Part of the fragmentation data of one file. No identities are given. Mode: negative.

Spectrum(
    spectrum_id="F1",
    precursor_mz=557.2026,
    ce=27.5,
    data={59.0138: 11, 124.0165: 2, 139.0403: 3, 150.0323: 20, 165.0557: 18, 175.0762: 10, 187.0762: 8, 201.0921: 49, 213.0918: 2, 338.1157: 5, 353.1394: 100, 354.1429: 7, 557.2020: 10}
)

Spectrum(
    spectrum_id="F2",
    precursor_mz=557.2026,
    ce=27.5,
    data={59.0138: 7, 61.9883: 2, 107.0501: 3, 139.0401: 3, 150.0323: 25, 165.0557: 26, 175.0765: 12, 185.0608: 2, 187.0764: 4, 201.0921: 52, 202.0953: 2, 295.0607: 3, 338.1170: 4, 353.1393: 100, 354.1429: 8, 557.2024: 11}
)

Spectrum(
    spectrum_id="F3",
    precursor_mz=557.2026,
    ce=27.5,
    data={59.0139: 2, 124.0167: 3, 139.0402: 3, 150.0322: 20, 165.0557: 20, 175.0764: 12, 185.0609: 2, 187.0765: 7, 201.0921: 53, 202.0956: 2, 338.1157: 4, 353.1393: 100, 354.1426: 8, 557.2028: 13}
)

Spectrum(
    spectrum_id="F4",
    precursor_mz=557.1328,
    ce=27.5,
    data={59.0138: 12, 61.9883: 4, 71.0138: 3, 72.9932: 2, 87.0088: 4, 99.9258: 15, 101.0246: 2, 112.9881: 2, 115.9208: 24, 116.9286: 100, 117.9290: 3, 119.0502: 2, 135.0452: 6, 149.0091: 5, 179.0348: 3, 184.9186: 2, 345.1707: 3, 363.1807: 3, 407.1710: 3, 453.1210: 3, 471.1330: 3, 513.1414: 4, 557.1322: 16}
)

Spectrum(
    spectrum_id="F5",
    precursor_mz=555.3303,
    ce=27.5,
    data={106.9682: 75, 164.9598: 90, 283.2639: 90, 422.4828: 100}
)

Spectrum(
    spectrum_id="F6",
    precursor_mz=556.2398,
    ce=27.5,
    data={59.0138: 3, 61.9883: 100}
)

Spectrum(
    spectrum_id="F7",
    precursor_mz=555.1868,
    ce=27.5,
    data={59.0138: 3, 124.0167: 4, 138.0322: 2, 139.0400: 7, 150.0322: 31, 165.0556: 26, 173.0607: 6, 199.0765: 40, 319.0986: 2, 321.0773: 3, 336.0999: 7, 351.1235: 100, 352.1270: 9, 555.1868: 7}
)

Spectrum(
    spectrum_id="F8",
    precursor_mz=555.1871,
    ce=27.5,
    data={59.0140: 4, 124.0168: 6, 138.0323: 2, 139.0402: 7, 149.0247: 2, 150.0323: 33, 165.0558: 25, 173.0609: 5, 199.0765: 40, 200.0797: 3, 319.0979: 3, 321.0759: 4, 336.1004: 7, 351.1237: 100, 352.1271: 9, 555.1866: 5}
)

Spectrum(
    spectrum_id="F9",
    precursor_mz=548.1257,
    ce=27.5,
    data={61.9883: 100}
)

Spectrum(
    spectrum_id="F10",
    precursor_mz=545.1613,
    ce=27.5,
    data={61.9882: 4, 71.0138: 4, 78.9590: 100, 99.9258: 30, 110.9853: 16, 115.9209: 16, 116.9285: 19, 151.0161: 3, 164.9954: 7, 167.0113: 15, 178.8844: 14, 179.8922: 32, 180.9003: 22, 181.9079: 4, 193.9077: 42, 194.9157: 23, 196.8948: 98, 197.8950: 4, 210.9109: 9, 249.9346: 4, 250.9418: 8, 252.9206: 4, 266.9369: 7, 267.9437: 5, 277.2171: 3, 527.1516: 25, 541.1293: 8, 545.1614: 63}
)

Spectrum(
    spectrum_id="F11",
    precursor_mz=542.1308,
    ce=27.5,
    data={59.0138: 3, 61.9883: 3, 116.0506: 5, 152.0115: 3, 160.0404: 100, 161.0440: 4, 175.0403: 2, 204.0300: 5, 294.0775: 4, 336.0876: 3, 366.0827: 16, 542.1298: 10}
)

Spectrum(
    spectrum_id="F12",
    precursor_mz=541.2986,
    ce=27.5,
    data={99.9257: 3, 115.9208: 100, 116.9209: 4, 541.2991: 15}
)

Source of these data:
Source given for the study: Pterocarpus macrocarpus
MS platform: Q Exactive
Title: Reference metabolome of Pterocarpus macrocarpus, several tissues, redundant spectra removed
